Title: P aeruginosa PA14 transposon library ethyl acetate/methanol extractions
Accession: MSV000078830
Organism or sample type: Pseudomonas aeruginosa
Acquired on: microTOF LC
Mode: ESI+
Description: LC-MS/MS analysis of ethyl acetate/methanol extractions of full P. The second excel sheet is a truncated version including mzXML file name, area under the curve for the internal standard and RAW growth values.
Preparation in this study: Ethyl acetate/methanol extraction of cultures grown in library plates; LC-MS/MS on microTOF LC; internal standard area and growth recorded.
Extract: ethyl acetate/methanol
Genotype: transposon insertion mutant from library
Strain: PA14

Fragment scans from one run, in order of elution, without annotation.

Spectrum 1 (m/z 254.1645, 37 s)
MZ 98.064 | i 6; MZ 116.070 | i 4; MZ 125.070 | i 8; MZ 166.123 | i 3; MZ 167.118 | i 16; MZ 194.131 | i 3; MZ 195.112 | i 100; MZ 196.116 | i 12; MZ 254.163 | i 10

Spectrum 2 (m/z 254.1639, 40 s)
MZ 70.072 | i 5; MZ 123.102 | i 6; MZ 125.072 | i 15; MZ 166.137 | i 5; MZ 167.120 | i 23; MZ 193.093 | i 8; MZ 194.126 | i 4; MZ 195.113 | i 100; MZ 196.117 | i 11; MZ 198.927 | i 4

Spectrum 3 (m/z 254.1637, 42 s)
MZ 98.069 | i 5; MZ 125.067 | i 5; MZ 154.071 | i 11; MZ 167.123 | i 20; MZ 168.115 | i 10; MZ 193.092 | i 6; MZ 195.113 | i 100; MZ 196.113 | i 10; MZ 234.942 | i 5; MZ 254.164 | i 6

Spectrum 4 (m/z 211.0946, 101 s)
MZ 108.082 | i 32; MZ 142.983 | i 16; MZ 154.074 | i 25; MZ 168.067 | i 100; MZ 169.076 | i 23; MZ 183.090 | i 62; MZ 184.096 | i 31; MZ 190.114 | i 21; MZ 196.063 | i 85; MZ 198.079 | i 17

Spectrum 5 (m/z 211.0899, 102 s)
MZ 70.062 | i 7; MZ 139.032 | i 10; MZ 141.061 | i 7; MZ 154.050 | i 12; MZ 168.067 | i 100; MZ 176.075 | i 10; MZ 182.080 | i 10; MZ 183.092 | i 38; MZ 196.063 | i 52; MZ 197.066 | i 6

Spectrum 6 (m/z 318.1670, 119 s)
MZ 86.098 | i 21; MZ 116.066 | i 17; MZ 130.074 | i 19; MZ 153.102 | i 25; MZ 173.119 | i 27; MZ 181.095 | i 17; MZ 227.129 | i 22; MZ 244.167 | i 18; MZ 255.117 | i 28; MZ 300.174 | i 100

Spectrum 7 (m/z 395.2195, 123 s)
MZ 70.062 | i 30; MZ 110.071 | i 74; MZ 155.093 | i 62; MZ 217.116 | i 46; MZ 249.099 | i 35; MZ 266.126 | i 100; MZ 267.130 | i 18; MZ 328.143 | i 16; MZ 345.172 | i 23; MZ 346.161 | i 22

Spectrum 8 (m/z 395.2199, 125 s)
MZ 70.064 | i 13; MZ 110.071 | i 95; MZ 155.093 | i 62; MZ 199.106 | i 12; MZ 217.118 | i 38; MZ 248.116 | i 16; MZ 249.101 | i 61; MZ 266.124 | i 100; MZ 314.166 | i 13; MZ 345.174 | i 15

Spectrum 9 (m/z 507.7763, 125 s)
MZ 70.066 | i 29; MZ 110.071 | i 33; MZ 217.119 | i 100; MZ 266.124 | i 69; MZ 314.174 | i 86; MZ 345.161 | i 38; MZ 346.154 | i 26; MZ 363.179 | i 41; MZ 473.224 | i 27; MZ 474.210 | i 37

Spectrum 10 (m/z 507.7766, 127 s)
MZ 110.071 | i 41; MZ 191.081 | i 29; MZ 217.119 | i 100; MZ 266.127 | i 54; MZ 314.174 | i 76; MZ 345.170 | i 26; MZ 346.154 | i 23; MZ 363.179 | i 44; MZ 473.224 | i 24; MZ 474.209 | i 27

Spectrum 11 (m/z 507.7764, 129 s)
MZ 155.093 | i 29; MZ 208.114 | i 28; MZ 213.122 | i 22; MZ 217.119 | i 100; MZ 266.127 | i 40; MZ 314.170 | i 58; MZ 345.166 | i 30; MZ 346.150 | i 33; MZ 474.214 | i 40; MZ 491.237 | i 23

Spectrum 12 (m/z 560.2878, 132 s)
MZ 120.078 | i 23; MZ 139.085 | i 12; MZ 169.095 | i 29; MZ 203.101 | i 18; MZ 217.119 | i 100; MZ 227.105 | i 17; MZ 231.100 | i 56; MZ 232.101 | i 23; MZ 245.119 | i 87; MZ 316.169 | i 18

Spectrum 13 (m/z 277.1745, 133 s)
MZ 70.064 | i 32; MZ 84.042 | i 21; MZ 86.095 | i 46; MZ 147.076 | i 59; MZ 169.134 | i 88; MZ 183.150 | i 76; MZ 211.146 | i 100; MZ 212.149 | i 24; MZ 244.135 | i 21; MZ 264.210 | i 19

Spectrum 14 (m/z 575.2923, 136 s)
MZ 120.079 | i 16; MZ 216.098 | i 21; MZ 217.132 | i 56; MZ 226.120 | i 39; MZ 245.131 | i 54; MZ 314.141 | i 13; MZ 331.161 | i 58; MZ 332.160 | i 14; MZ 428.214 | i 100; MZ 429.218 | i 16

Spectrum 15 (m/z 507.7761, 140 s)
MZ 181.099 | i 28; MZ 191.083 | i 18; MZ 209.094 | i 24; MZ 217.119 | i 100; MZ 266.129 | i 20; MZ 314.172 | i 46; MZ 328.187 | i 24; MZ 345.169 | i 26; MZ 363.171 | i 40; MZ 474.209 | i 25

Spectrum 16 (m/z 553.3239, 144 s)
MZ 183.149 | i 28; MZ 211.144 | i 52; MZ 212.106 | i 53; MZ 229.154 | i 100; MZ 230.115 | i 63; MZ 244.136 | i 37; MZ 245.116 | i 33; MZ 309.147 | i 26; MZ 325.192 | i 36; MZ 440.247 | i 20

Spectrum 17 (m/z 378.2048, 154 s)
MZ 86.095 | i 45; MZ 157.066 | i 36; MZ 167.082 | i 54; MZ 175.074 | i 30; MZ 184.110 | i 52; MZ 201.125 | i 33; MZ 203.066 | i 39; MZ 212.105 | i 65; MZ 229.156 | i 100; MZ 309.148 | i 32

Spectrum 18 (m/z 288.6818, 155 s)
MZ 86.094 | i 17; MZ 95.060 | i 10; MZ 110.070 | i 100; MZ 116.077 | i 8; MZ 166.089 | i 9; MZ 178.135 | i 73; MZ 206.137 | i 9; MZ 210.088 | i 14; MZ 223.155 | i 47; MZ 251.143 | i 16

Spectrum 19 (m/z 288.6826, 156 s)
MZ 70.066 | i 10; MZ 86.092 | i 8; MZ 93.046 | i 9; MZ 110.071 | i 100; MZ 116.070 | i 25; MZ 178.133 | i 44; MZ 179.134 | i 12; MZ 223.153 | i 41; MZ 224.163 | i 8; MZ 251.153 | i 18

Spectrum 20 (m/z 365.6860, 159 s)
MZ 70.067 | i 12; MZ 139.077 | i 13; MZ 147.113 | i 49; MZ 167.081 | i 100; MZ 216.090 | i 10; MZ 217.132 | i 55; MZ 226.155 | i 17; MZ 227.148 | i 24; MZ 244.162 | i 64; MZ 245.155 | i 20

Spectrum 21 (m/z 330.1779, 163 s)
MZ 70.064 | i 22; MZ 102.052 | i 25; MZ 120.080 | i 51; MZ 141.101 | i 60; MZ 152.095 | i 46; MZ 169.097 | i 100; MZ 217.134 | i 86; MZ 270.160 | i 51; MZ 298.155 | i 86; MZ 299.161 | i 26

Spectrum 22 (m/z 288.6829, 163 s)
MZ 110.071 | i 100; MZ 111.077 | i 7; MZ 116.072 | i 5; MZ 178.133 | i 30; MZ 179.142 | i 11; MZ 181.101 | i 6; MZ 206.129 | i 8; MZ 223.156 | i 58; MZ 224.155 | i 5; MZ 251.152 | i 17

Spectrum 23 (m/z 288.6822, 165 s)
MZ 107.057 | i 6; MZ 110.071 | i 100; MZ 111.074 | i 11; MZ 116.070 | i 9; MZ 138.064 | i 10; MZ 178.134 | i 61; MZ 206.126 | i 16; MZ 223.156 | i 67; MZ 251.150 | i 13; MZ 252.145 | i 8

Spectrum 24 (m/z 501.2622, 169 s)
MZ 70.063 | i 25; MZ 136.079 | i 20; MZ 155.081 | i 45; MZ 183.153 | i 37; MZ 213.086 | i 32; MZ 230.111 | i 100; MZ 252.130 | i 24; MZ 269.159 | i 20; MZ 273.135 | i 21; MZ 337.224 | i 44

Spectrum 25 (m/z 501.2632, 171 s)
MZ 155.082 | i 43; MZ 183.150 | i 19; MZ 213.089 | i 17; MZ 229.098 | i 21; MZ 230.114 | i 100; MZ 233.131 | i 25; MZ 240.170 | i 19; MZ 252.132 | i 23; MZ 261.122 | i 15; MZ 337.225 | i 31

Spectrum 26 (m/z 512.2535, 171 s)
MZ 70.064 | i 27; MZ 136.074 | i 62; MZ 183.149 | i 22; MZ 217.131 | i 100; MZ 230.124 | i 22; MZ 233.131 | i 36; MZ 245.123 | i 23; MZ 309.154 | i 16; MZ 359.204 | i 27; MZ 502.263 | i 24

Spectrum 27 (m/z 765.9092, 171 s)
MZ 127.084 | i 16; MZ 155.081 | i 18; MZ 229.155 | i 100; MZ 230.150 | i 17; MZ 233.130 | i 7; MZ 302.159 | i 9; MZ 337.222 | i 11; MZ 376.217 | i 6; MZ 530.294 | i 19; MZ 594.320 | i 6

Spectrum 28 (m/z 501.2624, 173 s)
MZ 155.081 | i 58; MZ 183.151 | i 27; MZ 213.088 | i 45; MZ 217.134 | i 34; MZ 230.115 | i 100; MZ 231.108 | i 19; MZ 233.129 | i 25; MZ 261.124 | i 31; MZ 301.189 | i 32; MZ 337.226 | i 28

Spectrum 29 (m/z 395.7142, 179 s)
MZ 70.066 | i 52; MZ 120.080 | i 21; MZ 136.074 | i 100; MZ 155.080 | i 30; MZ 217.134 | i 82; MZ 229.159 | i 24; MZ 233.126 | i 35; MZ 245.130 | i 57; MZ 261.119 | i 31; MZ 318.151 | i 19

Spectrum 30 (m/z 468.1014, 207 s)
MZ 179.058 | i 6; MZ 207.055 | i 17; MZ 244.137 | i 12; MZ 247.048 | i 100; MZ 253.052 | i 22; MZ 255.052 | i 9; MZ 262.048 | i 8; MZ 265.052 | i 8; MZ 273.056 | i 14; MZ 317.045 | i 9

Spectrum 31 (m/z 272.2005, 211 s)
MZ 159.067 | i 50; MZ 161.074 | i 9; MZ 172.077 | i 19; MZ 181.093 | i 10; MZ 184.077 | i 30; MZ 185.085 | i 24; MZ 186.091 | i 10; MZ 198.088 | i 31; MZ 270.187 | i 67; MZ 272.201 | i 100

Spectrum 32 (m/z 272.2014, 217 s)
MZ 159.068 | i 41; MZ 168.085 | i 10; MZ 172.075 | i 37; MZ 173.083 | i 14; MZ 175.061 | i 17; MZ 184.074 | i 22; MZ 185.086 | i 23; MZ 187.094 | i 9; MZ 270.189 | i 37; MZ 272.199 | i 100

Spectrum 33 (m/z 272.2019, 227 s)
MZ 159.065 | i 28; MZ 160.078 | i 10; MZ 172.077 | i 15; MZ 175.064 | i 10; MZ 184.076 | i 30; MZ 185.081 | i 19; MZ 188.066 | i 7; MZ 212.107 | i 5; MZ 270.184 | i 64; MZ 272.199 | i 100

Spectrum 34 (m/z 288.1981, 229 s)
MZ 159.067 | i 100; MZ 172.075 | i 30; MZ 175.066 | i 25; MZ 183.067 | i 26; MZ 184.077 | i 39; MZ 198.088 | i 32; MZ 270.185 | i 77; MZ 271.187 | i 25; MZ 286.180 | i 43; MZ 288.195 | i 94

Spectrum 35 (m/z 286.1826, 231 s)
MZ 159.066 | i 69; MZ 162.057 | i 23; MZ 172.075 | i 23; MZ 175.061 | i 47; MZ 184.073 | i 32; MZ 185.081 | i 27; MZ 186.087 | i 26; MZ 198.091 | i 91; MZ 270.186 | i 28; MZ 286.180 | i 100

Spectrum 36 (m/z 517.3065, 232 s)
MZ 228.019 | i 9; MZ 258.151 | i 37; MZ 259.156 | i 12; MZ 260.165 | i 100; MZ 261.165 | i 11; MZ 261.773 | i 7; MZ 270.191 | i 8; MZ 272.214 | i 15; MZ 288.201 | i 7; MZ 428.856 | i 8

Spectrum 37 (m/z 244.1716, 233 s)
MZ 159.068 | i 78; MZ 160.074 | i 6; MZ 168.080 | i 8; MZ 172.076 | i 25; MZ 184.077 | i 32; MZ 185.082 | i 23; MZ 186.085 | i 5; MZ 199.103 | i 5; MZ 242.155 | i 25; MZ 244.170 | i 100

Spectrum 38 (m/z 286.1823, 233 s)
MZ 146.055 | i 22; MZ 158.057 | i 17; MZ 159.066 | i 44; MZ 172.078 | i 14; MZ 175.058 | i 20; MZ 183.068 | i 16; MZ 184.074 | i 43; MZ 198.089 | i 63; MZ 199.101 | i 16; MZ 286.179 | i 100

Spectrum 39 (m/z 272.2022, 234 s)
MZ 159.069 | i 39; MZ 160.070 | i 4; MZ 168.083 | i 4; MZ 172.076 | i 14; MZ 173.078 | i 4; MZ 184.075 | i 16; MZ 185.083 | i 20; MZ 186.086 | i 8; MZ 270.190 | i 34; MZ 272.202 | i 100

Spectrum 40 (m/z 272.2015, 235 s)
MZ 159.067 | i 47; MZ 168.078 | i 4; MZ 172.075 | i 27; MZ 173.080 | i 5; MZ 184.074 | i 32; MZ 185.080 | i 16; MZ 186.088 | i 10; MZ 188.071 | i 4; MZ 270.186 | i 39; MZ 272.201 | i 100

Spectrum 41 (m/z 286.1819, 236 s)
MZ 158.061 | i 19; MZ 159.068 | i 89; MZ 172.072 | i 24; MZ 175.060 | i 44; MZ 183.064 | i 20; MZ 184.075 | i 55; MZ 186.086 | i 19; MZ 198.091 | i 28; MZ 268.166 | i 19; MZ 286.181 | i 100

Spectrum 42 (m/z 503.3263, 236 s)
MZ 153.142 | i 6; MZ 198.097 | i 5; MZ 205.147 | i 6; MZ 244.168 | i 100; MZ 245.163 | i 14; MZ 258.186 | i 7; MZ 260.165 | i 19; MZ 261.165 | i 6; MZ 357.145 | i 4; MZ 410.148 | i 4

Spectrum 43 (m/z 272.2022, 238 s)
MZ 159.069 | i 24; MZ 160.072 | i 7; MZ 168.076 | i 3; MZ 172.076 | i 14; MZ 184.076 | i 23; MZ 185.084 | i 16; MZ 186.092 | i 5; MZ 198.090 | i 3; MZ 270.187 | i 41; MZ 272.202 | i 100

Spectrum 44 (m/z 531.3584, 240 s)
MZ 159.067 | i 7; MZ 172.073 | i 13; MZ 260.166 | i 71; MZ 270.185 | i 100; MZ 271.187 | i 11; MZ 272.200 | i 92; MZ 273.204 | i 30; MZ 306.010 | i 9; MZ 431.991 | i 7; MZ 438.253 | i 7

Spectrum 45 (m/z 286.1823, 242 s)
MZ 159.068 | i 100; MZ 162.054 | i 22; MZ 172.076 | i 20; MZ 175.066 | i 34; MZ 183.063 | i 21; MZ 184.074 | i 50; MZ 186.085 | i 35; MZ 188.072 | i 25; MZ 198.091 | i 46; MZ 286.182 | i 93

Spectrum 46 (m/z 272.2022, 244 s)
MZ 159.068 | i 44; MZ 160.071 | i 8; MZ 172.074 | i 28; MZ 173.081 | i 7; MZ 175.065 | i 7; MZ 184.076 | i 23; MZ 185.082 | i 14; MZ 186.088 | i 9; MZ 270.187 | i 37; MZ 272.201 | i 100

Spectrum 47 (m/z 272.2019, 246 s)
MZ 159.068 | i 40; MZ 160.071 | i 7; MZ 162.054 | i 3; MZ 172.076 | i 17; MZ 173.080 | i 5; MZ 184.076 | i 20; MZ 185.081 | i 12; MZ 186.087 | i 8; MZ 270.186 | i 44; MZ 272.202 | i 100

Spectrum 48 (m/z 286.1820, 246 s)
MZ 158.058 | i 17; MZ 159.068 | i 80; MZ 162.057 | i 21; MZ 172.076 | i 17; MZ 175.062 | i 59; MZ 184.075 | i 26; MZ 185.080 | i 10; MZ 188.073 | i 10; MZ 198.094 | i 31; MZ 286.182 | i 100

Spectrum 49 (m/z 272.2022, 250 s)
MZ 159.067 | i 38; MZ 168.079 | i 4; MZ 172.075 | i 16; MZ 173.082 | i 6; MZ 184.075 | i 28; MZ 185.081 | i 15; MZ 186.086 | i 6; MZ 229.167 | i 4; MZ 270.185 | i 47; MZ 272.201 | i 100

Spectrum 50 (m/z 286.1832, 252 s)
MZ 158.060 | i 16; MZ 159.069 | i 27; MZ 162.054 | i 22; MZ 172.075 | i 19; MZ 175.063 | i 30; MZ 183.066 | i 20; MZ 184.074 | i 45; MZ 186.062 | i 17; MZ 198.090 | i 41; MZ 286.180 | i 100

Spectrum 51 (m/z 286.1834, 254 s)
MZ 158.059 | i 16; MZ 159.067 | i 42; MZ 162.056 | i 13; MZ 175.063 | i 26; MZ 183.065 | i 13; MZ 184.075 | i 35; MZ 186.065 | i 13; MZ 198.090 | i 48; MZ 212.108 | i 12; MZ 286.181 | i 100

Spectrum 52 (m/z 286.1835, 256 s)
MZ 158.059 | i 22; MZ 159.068 | i 90; MZ 162.056 | i 27; MZ 172.074 | i 27; MZ 175.064 | i 33; MZ 183.065 | i 16; MZ 184.075 | i 49; MZ 186.081 | i 14; MZ 198.092 | i 55; MZ 286.179 | i 100

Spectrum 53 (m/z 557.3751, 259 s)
MZ 270.185 | i 100; MZ 271.189 | i 8; MZ 272.202 | i 65; MZ 273.200 | i 12; MZ 276.060 | i 7; MZ 278.257 | i 7; MZ 286.178 | i 67; MZ 287.184 | i 10; MZ 288.194 | i 17; MZ 291.935 | i 10

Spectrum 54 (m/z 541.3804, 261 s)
MZ 268.172 | i 4; MZ 270.185 | i 100; MZ 271.186 | i 13; MZ 272.200 | i 76; MZ 273.204 | i 7; MZ 286.181 | i 5

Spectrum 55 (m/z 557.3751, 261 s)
MZ 163.054 | i 8; MZ 163.918 | i 8; MZ 270.186 | i 100; MZ 271.191 | i 21; MZ 272.204 | i 72; MZ 285.200 | i 11; MZ 286.181 | i 67; MZ 287.190 | i 10; MZ 288.195 | i 57; MZ 289.201 | i 15

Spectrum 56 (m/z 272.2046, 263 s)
MZ 159.068 | i 49; MZ 160.072 | i 7; MZ 168.081 | i 4; MZ 172.075 | i 22; MZ 173.080 | i 6; MZ 184.076 | i 25; MZ 185.082 | i 16; MZ 186.089 | i 7; MZ 270.186 | i 36; MZ 272.202 | i 100

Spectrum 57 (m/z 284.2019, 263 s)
MZ 158.059 | i 20; MZ 159.067 | i 51; MZ 162.054 | i 23; MZ 172.075 | i 24; MZ 175.063 | i 21; MZ 183.068 | i 35; MZ 184.076 | i 73; MZ 185.082 | i 23; MZ 186.058 | i 35; MZ 198.091 | i 100

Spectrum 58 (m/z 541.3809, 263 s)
MZ 151.937 | i 3; MZ 185.087 | i 6; MZ 186.089 | i 3; MZ 270.184 | i 100; MZ 271.188 | i 20; MZ 272.200 | i 70; MZ 273.208 | i 17; MZ 286.183 | i 6; MZ 290.206 | i 4; MZ 450.194 | i 3

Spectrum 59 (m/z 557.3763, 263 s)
MZ 270.186 | i 100; MZ 271.185 | i 24; MZ 272.201 | i 70; MZ 273.209 | i 12; MZ 276.855 | i 6; MZ 285.222 | i 5; MZ 286.182 | i 70; MZ 287.189 | i 21; MZ 288.198 | i 53; MZ 289.196 | i 8

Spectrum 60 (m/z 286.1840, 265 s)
MZ 159.068 | i 50; MZ 162.056 | i 16; MZ 172.076 | i 16; MZ 175.062 | i 13; MZ 183.069 | i 18; MZ 184.076 | i 39; MZ 198.091 | i 53; MZ 199.096 | i 14; MZ 212.107 | i 12; MZ 286.182 | i 100

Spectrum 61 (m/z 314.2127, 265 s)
MZ 158.063 | i 30; MZ 159.066 | i 48; MZ 160.073 | i 25; MZ 172.075 | i 24; MZ 175.061 | i 25; MZ 184.076 | i 24; MZ 188.071 | i 16; MZ 198.087 | i 24; MZ 263.116 | i 16; MZ 314.213 | i 100

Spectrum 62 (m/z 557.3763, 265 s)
MZ 159.065 | i 5; MZ 270.187 | i 66; MZ 271.191 | i 19; MZ 272.199 | i 92; MZ 273.209 | i 15; MZ 284.202 | i 4; MZ 286.180 | i 100; MZ 287.183 | i 28; MZ 288.197 | i 30; MZ 289.201 | i 9

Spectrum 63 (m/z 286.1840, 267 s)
MZ 158.061 | i 12; MZ 159.068 | i 90; MZ 162.054 | i 22; MZ 172.075 | i 35; MZ 175.062 | i 33; MZ 183.067 | i 18; MZ 184.076 | i 31; MZ 198.093 | i 27; MZ 284.203 | i 11; MZ 286.182 | i 100

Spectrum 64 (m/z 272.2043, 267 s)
MZ 159.068 | i 42; MZ 160.073 | i 6; MZ 172.076 | i 20; MZ 173.082 | i 5; MZ 175.063 | i 7; MZ 184.076 | i 26; MZ 185.082 | i 19; MZ 186.088 | i 7; MZ 270.187 | i 44; MZ 272.203 | i 100

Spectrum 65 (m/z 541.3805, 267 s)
MZ 270.185 | i 100; MZ 271.191 | i 23; MZ 272.202 | i 61; MZ 273.208 | i 9

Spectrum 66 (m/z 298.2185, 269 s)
MZ 158.055 | i 8; MZ 159.069 | i 51; MZ 160.073 | i 14; MZ 172.075 | i 44; MZ 184.076 | i 10; MZ 185.085 | i 8; MZ 186.090 | i 7; MZ 198.093 | i 6; MZ 296.203 | i 7; MZ 298.217 | i 100

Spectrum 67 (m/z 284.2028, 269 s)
MZ 159.067 | i 57; MZ 160.074 | i 13; MZ 172.075 | i 22; MZ 173.083 | i 10; MZ 175.062 | i 27; MZ 184.077 | i 20; MZ 186.065 | i 14; MZ 188.071 | i 11; MZ 198.090 | i 28; MZ 284.201 | i 100

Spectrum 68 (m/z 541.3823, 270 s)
MZ 270.186 | i 100; MZ 271.189 | i 18; MZ 272.201 | i 43; MZ 273.205 | i 5

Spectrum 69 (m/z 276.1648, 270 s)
MZ 147.067 | i 12; MZ 159.066 | i 12; MZ 160.069 | i 13; MZ 161.073 | i 7; MZ 173.080 | i 5; MZ 175.063 | i 48; MZ 176.066 | i 6; MZ 188.069 | i 14; MZ 273.204 | i 44; MZ 274.187 | i 100

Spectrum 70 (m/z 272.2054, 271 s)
MZ 159.069 | i 58; MZ 160.071 | i 10; MZ 168.081 | i 3; MZ 172.077 | i 29; MZ 173.081 | i 6; MZ 184.076 | i 22; MZ 185.082 | i 13; MZ 186.089 | i 7; MZ 270.187 | i 27; MZ 272.203 | i 100

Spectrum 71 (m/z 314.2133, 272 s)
MZ 158.063 | i 22; MZ 159.071 | i 41; MZ 160.074 | i 32; MZ 172.074 | i 26; MZ 175.063 | i 27; MZ 184.076 | i 28; MZ 185.082 | i 26; MZ 197.077 | i 14; MZ 198.090 | i 23; MZ 314.210 | i 100

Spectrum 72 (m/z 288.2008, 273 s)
MZ 158.060 | i 3; MZ 159.069 | i 40; MZ 160.071 | i 4; MZ 162.055 | i 13; MZ 172.076 | i 9; MZ 175.063 | i 7; MZ 186.090 | i 12; MZ 270.184 | i 2; MZ 286.183 | i 2; MZ 288.198 | i 100

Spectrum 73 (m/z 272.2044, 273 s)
MZ 159.068 | i 41; MZ 160.070 | i 5; MZ 172.076 | i 15; MZ 173.080 | i 4; MZ 175.061 | i 4; MZ 184.075 | i 16; MZ 185.083 | i 11; MZ 186.087 | i 3; MZ 270.186 | i 22; MZ 272.202 | i 100

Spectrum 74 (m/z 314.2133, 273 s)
MZ 159.068 | i 53; MZ 160.072 | i 18; MZ 172.076 | i 26; MZ 174.057 | i 9; MZ 175.061 | i 16; MZ 184.074 | i 33; MZ 185.084 | i 14; MZ 198.097 | i 10; MZ 296.200 | i 13; MZ 314.210 | i 100

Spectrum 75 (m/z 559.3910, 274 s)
MZ 159.066 | i 9; MZ 270.185 | i 57; MZ 270.790 | i 4; MZ 271.196 | i 20; MZ 272.201 | i 100; MZ 273.207 | i 15; MZ 288.197 | i 92; MZ 289.197 | i 29; MZ 298.219 | i 8; MZ 425.482 | i 4

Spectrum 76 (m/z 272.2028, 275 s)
MZ 159.068 | i 45; MZ 160.071 | i 11; MZ 172.075 | i 27; MZ 173.080 | i 4; MZ 175.064 | i 7; MZ 184.075 | i 25; MZ 185.084 | i 12; MZ 186.085 | i 8; MZ 270.186 | i 34; MZ 272.201 | i 100

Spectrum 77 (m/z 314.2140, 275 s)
MZ 159.069 | i 49; MZ 160.071 | i 16; MZ 162.056 | i 14; MZ 172.077 | i 23; MZ 175.063 | i 25; MZ 184.073 | i 21; MZ 185.083 | i 10; MZ 188.071 | i 15; MZ 198.091 | i 17; MZ 314.211 | i 100

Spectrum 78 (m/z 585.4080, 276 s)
MZ 153.118 | i 9; MZ 263.115 | i 11; MZ 270.182 | i 23; MZ 272.196 | i 21; MZ 286.181 | i 13; MZ 288.195 | i 42; MZ 296.200 | i 21; MZ 298.217 | i 100; MZ 299.217 | i 36; MZ 449.329 | i 10

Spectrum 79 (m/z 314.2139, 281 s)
MZ 158.060 | i 18; MZ 159.069 | i 49; MZ 162.056 | i 17; MZ 172.074 | i 31; MZ 175.064 | i 22; MZ 184.075 | i 46; MZ 185.084 | i 20; MZ 198.092 | i 15; MZ 312.200 | i 11; MZ 314.211 | i 100

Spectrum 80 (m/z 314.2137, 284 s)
MZ 158.059 | i 16; MZ 159.068 | i 43; MZ 160.075 | i 12; MZ 162.056 | i 17; MZ 172.077 | i 34; MZ 175.060 | i 22; MZ 184.075 | i 36; MZ 185.083 | i 15; MZ 198.090 | i 13; MZ 314.213 | i 100

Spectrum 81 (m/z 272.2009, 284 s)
MZ 147.066 | i 6; MZ 159.068 | i 26; MZ 172.076 | i 6; MZ 175.064 | i 11; MZ 184.077 | i 19; MZ 185.080 | i 14; MZ 186.058 | i 16; MZ 188.074 | i 12; MZ 270.187 | i 22; MZ 272.200 | i 100

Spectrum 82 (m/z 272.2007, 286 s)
MZ 131.041 | i 6; MZ 159.067 | i 31; MZ 172.073 | i 26; MZ 175.063 | i 16; MZ 184.074 | i 15; MZ 185.089 | i 22; MZ 186.062 | i 5; MZ 187.058 | i 5; MZ 270.184 | i 41; MZ 272.200 | i 100

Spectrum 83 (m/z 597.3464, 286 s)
MZ 159.066 | i 10; MZ 172.072 | i 11; MZ 263.043 | i 10; MZ 284.202 | i 10; MZ 289.197 | i 8; MZ 298.218 | i 26; MZ 299.213 | i 12; MZ 314.210 | i 100; MZ 315.213 | i 21; MZ 433.235 | i 10

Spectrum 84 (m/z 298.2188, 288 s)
MZ 159.067 | i 58; MZ 172.075 | i 62; MZ 183.069 | i 17; MZ 184.074 | i 33; MZ 185.085 | i 12; MZ 210.095 | i 31; MZ 212.108 | i 10; MZ 224.107 | i 10; MZ 296.202 | i 56; MZ 298.217 | i 100

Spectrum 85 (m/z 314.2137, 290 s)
MZ 159.067 | i 14; MZ 160.071 | i 7; MZ 162.058 | i 8; MZ 172.076 | i 12; MZ 175.064 | i 26; MZ 184.075 | i 14; MZ 188.070 | i 9; MZ 198.091 | i 10; MZ 312.228 | i 18; MZ 314.213 | i 100

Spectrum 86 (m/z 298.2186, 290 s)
MZ 159.068 | i 34; MZ 160.074 | i 7; MZ 172.076 | i 26; MZ 173.082 | i 11; MZ 184.074 | i 26; MZ 185.083 | i 9; MZ 186.090 | i 6; MZ 198.092 | i 6; MZ 296.201 | i 10; MZ 298.216 | i 100

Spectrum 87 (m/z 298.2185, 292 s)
MZ 159.068 | i 48; MZ 160.074 | i 6; MZ 172.074 | i 32; MZ 184.076 | i 24; MZ 185.082 | i 25; MZ 186.090 | i 7; MZ 198.090 | i 6; MZ 210.087 | i 6; MZ 296.200 | i 12; MZ 298.216 | i 100

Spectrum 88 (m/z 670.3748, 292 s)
MZ 153.126 | i 67; MZ 162.055 | i 31; MZ 171.128 | i 35; MZ 245.103 | i 34; MZ 268.164 | i 34; MZ 315.101 | i 70; MZ 329.143 | i 34; MZ 381.260 | i 100; MZ 503.249 | i 40; MZ 527.316 | i 88

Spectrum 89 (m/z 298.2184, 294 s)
MZ 159.069 | i 34; MZ 168.082 | i 8; MZ 172.075 | i 29; MZ 184.076 | i 38; MZ 185.083 | i 23; MZ 186.087 | i 6; MZ 198.093 | i 7; MZ 210.090 | i 7; MZ 296.204 | i 9; MZ 298.217 | i 100

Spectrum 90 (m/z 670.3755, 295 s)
MZ 211.131 | i 27; MZ 269.112 | i 28; MZ 311.115 | i 25; MZ 315.109 | i 57; MZ 333.117 | i 25; MZ 357.190 | i 30; MZ 381.269 | i 100; MZ 391.151 | i 34; MZ 503.243 | i 40; MZ 527.316 | i 92

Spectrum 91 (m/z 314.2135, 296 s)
MZ 159.068 | i 19; MZ 172.075 | i 9; MZ 174.056 | i 8; MZ 175.064 | i 23; MZ 184.075 | i 14; MZ 185.085 | i 6; MZ 188.072 | i 15; MZ 198.090 | i 6; MZ 312.232 | i 9; MZ 314.213 | i 100

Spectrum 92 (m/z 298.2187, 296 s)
MZ 159.069 | i 40; MZ 160.074 | i 5; MZ 168.081 | i 8; MZ 172.077 | i 20; MZ 173.084 | i 6; MZ 184.076 | i 31; MZ 185.084 | i 22; MZ 186.092 | i 7; MZ 296.205 | i 4; MZ 298.217 | i 100

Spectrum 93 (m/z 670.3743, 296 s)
MZ 171.137 | i 16; MZ 203.022 | i 14; MZ 245.034 | i 17; MZ 305.127 | i 13; MZ 315.105 | i 33; MZ 381.260 | i 100; MZ 391.170 | i 13; MZ 503.247 | i 34; MZ 527.319 | i 45; MZ 537.229 | i 15

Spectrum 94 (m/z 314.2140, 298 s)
MZ 159.069 | i 26; MZ 172.077 | i 7; MZ 175.063 | i 19; MZ 176.065 | i 8; MZ 184.076 | i 11; MZ 185.084 | i 8; MZ 188.072 | i 19; MZ 198.092 | i 18; MZ 312.230 | i 12; MZ 314.212 | i 100

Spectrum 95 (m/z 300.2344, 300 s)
MZ 159.068 | i 29; MZ 160.069 | i 3; MZ 168.080 | i 4; MZ 172.077 | i 15; MZ 173.081 | i 5; MZ 184.076 | i 19; MZ 185.085 | i 11; MZ 186.091 | i 7; MZ 298.217 | i 52; MZ 300.233 | i 100

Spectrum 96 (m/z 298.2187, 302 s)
MZ 159.068 | i 27; MZ 160.073 | i 6; MZ 168.080 | i 4; MZ 172.075 | i 24; MZ 173.081 | i 4; MZ 184.076 | i 31; MZ 185.083 | i 21; MZ 186.088 | i 10; MZ 198.095 | i 6; MZ 298.218 | i 100

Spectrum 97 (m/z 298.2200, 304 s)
MZ 159.069 | i 26; MZ 160.074 | i 2; MZ 168.081 | i 4; MZ 172.076 | i 15; MZ 173.081 | i 3; MZ 184.076 | i 29; MZ 185.084 | i 22; MZ 186.089 | i 6; MZ 198.092 | i 3; MZ 298.219 | i 100

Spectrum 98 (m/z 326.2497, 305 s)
MZ 159.068 | i 24; MZ 160.071 | i 8; MZ 172.076 | i 39; MZ 183.069 | i 10; MZ 184.075 | i 20; MZ 185.082 | i 18; MZ 190.035 | i 7; MZ 198.094 | i 16; MZ 324.234 | i 62; MZ 326.248 | i 100

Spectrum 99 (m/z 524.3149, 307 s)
MZ 98.972 | i 29; MZ 153.124 | i 27; MZ 171.138 | i 40; MZ 201.008 | i 39; MZ 211.131 | i 100; MZ 245.035 | i 23; MZ 317.127 | i 24; MZ 357.191 | i 83; MZ 381.259 | i 99; MZ 415.239 | i 44

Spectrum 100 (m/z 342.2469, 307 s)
MZ 159.069 | i 36; MZ 160.075 | i 18; MZ 172.076 | i 21; MZ 175.062 | i 25; MZ 184.074 | i 27; MZ 186.086 | i 26; MZ 189.009 | i 15; MZ 198.088 | i 13; MZ 340.227 | i 28; MZ 342.246 | i 100
